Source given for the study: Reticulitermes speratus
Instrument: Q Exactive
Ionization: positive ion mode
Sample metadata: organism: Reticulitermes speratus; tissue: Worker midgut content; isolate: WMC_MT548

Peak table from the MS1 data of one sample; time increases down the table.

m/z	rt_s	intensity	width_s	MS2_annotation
1484.073	2039	5.8e5	7
601.520	2039	5.1e5	11
818.451	2039	3.8e5	11
836.602	2039	3.7e5	12
457.158	2039	3.3e5	269
798.458	2039	3.3e5	11
848.473	2039	3.2e5	13
1506.052	2039	3.1e5	7
864.448	2039	3.1e5	13
841.460	2039	2.4e5	13
718.575	2039	2.0e5	18	PC O-32:1, C40H80NO7P [M+H]+
756.554	2039	2.0e5	14
761.512	2039	2.0e5	9
574.460	2041	6.8e5	11
558.486	2041	3.0e5	11
769.560	2041	1.9e5	11
734.571	2043	1.2e6	15
518.494	2043	1.2e6	11	C34H64NO2+
689.560	2045	5.1e5	21
906.608	2045	2.3e5	13	PI 38:3, C47H85O13P [M+NH4]+
704.523	2049	2.7e5	15
693.531	2053	2.6e5	30
671.549	2056	9.6e5	30
810.602	2060	6.6e5	17	PC 38:4, C46H84NO8P [M+H]+
866.613	2062	1.1e6	10
849.586	2062	8.7e5	10
871.568	2062	5.0e5	10
887.540	2062	3.9e5	13
610.185	2064	1.1e7	13
794.555	2064	1.9e5	10
589.556	2064	1.7e5	10
734.570	2066	2.7e6	15
730.539	2068	6.9e5	15	PC 32:2, C40H76NO8P [M+H]+
568.530	2070	2.6e5	17	C35H69NO4 [M+H]+
744.595	2070	1.7e5	13
484.452	2072	3.7e5	11	C33H58NO+
794.606	2075	1.9e5	16	PC O-38:5, C46H84NO7P [M+H]+
731.607	2077	3.4e6	16	SM 36:1;O2, C41H83N2O6P [M+H]+
692.523	2077	2.5e5	13	C37H75NO8P+
887.564	2079	4.3e5	13
903.537	2079	3.6e5	11
429.240	2079	3.5e5	892
769.560	2079	3.3e5	16
753.590	2079	3.2e5	18	C41H83N2NaO6P+
605.551	2079	2.0e5	11
577.423	2079	1.9e5	13
760.586	2082	1.2e8	13	PC 34:1, C42H82NO8P [M+H]+
798.542	2082	7.9e6	11
782.567	2082	7.0e6	13	C42H82NNaO8P+
882.608	2082	1.5e6	11
771.575	2082	7.7e5	11
850.556	2082	7.3e5	11
844.538	2082	5.7e5	13
866.530	2082	5.4e5	11
790.555	2082	5.2e5	11
783.070	2082	4.7e5	11
919.561	2082	4.1e5	11
860.510	2082	4.1e5	13
779.560	2082	3.0e5	11
880.542	2082	3.0e5	13
399.770	2082	2.4e5	13
928.498	2082	2.1e5	13
865.582	2082	2.0e5	11
840.525	2082	1.9e5	11
770.606	2084	1.3e6	16
760.644	2084	3.3e5	11
898.467	2084	2.9e5	11
882.495	2084	2.8e5	13
859.510	2084	1.9e5	11
743.608	2086	8.1e5	20	SM 37:2;O2, C42H83N2O6P [M+H]+
730.539	2088	5.3e5	11
581.562	2088	4.5e5	13
718.539	2093	1.8e6	12	C39H76NO8P [M+H]+
750.545	2093	3.2e5	12	C43H77NO7P+
740.521	2093	3.0e5	11
538.520	2097	9.5e5	13
773.620	2097	9.5e5	11
886.528	2097	8.5e5	15
467.301	2097	7.8e5	69
489.315	2097	6.3e5	65
885.524	2097	4.8e5	18
785.090	2097	4.3e5	15
576.476	2097	3.4e5	13
836.059	2097	3.0e5	11
803.564	2097	2.7e5	11
970.486	2097	2.4e5	18
520.509	2097	2.4e5	15
955.519	2097	2.1e5	13
942.561	2097	1.9e5	18
953.511	2097	1.9e5	18
793.068	2097	1.8e5	11
786.602	2100	3.4e8	11	PC 36:2, C44H84NO8P [M+H]+
824.557	2100	2.1e7	11
808.583	2100	1.5e7	15
797.592	2100	3.2e6	11
809.084	2100	1.4e6	11
805.576	2100	1.3e6	11
892.547	2100	9.5e5	15
870.555	2100	9.1e5	15
839.572	2100	5.9e5	9
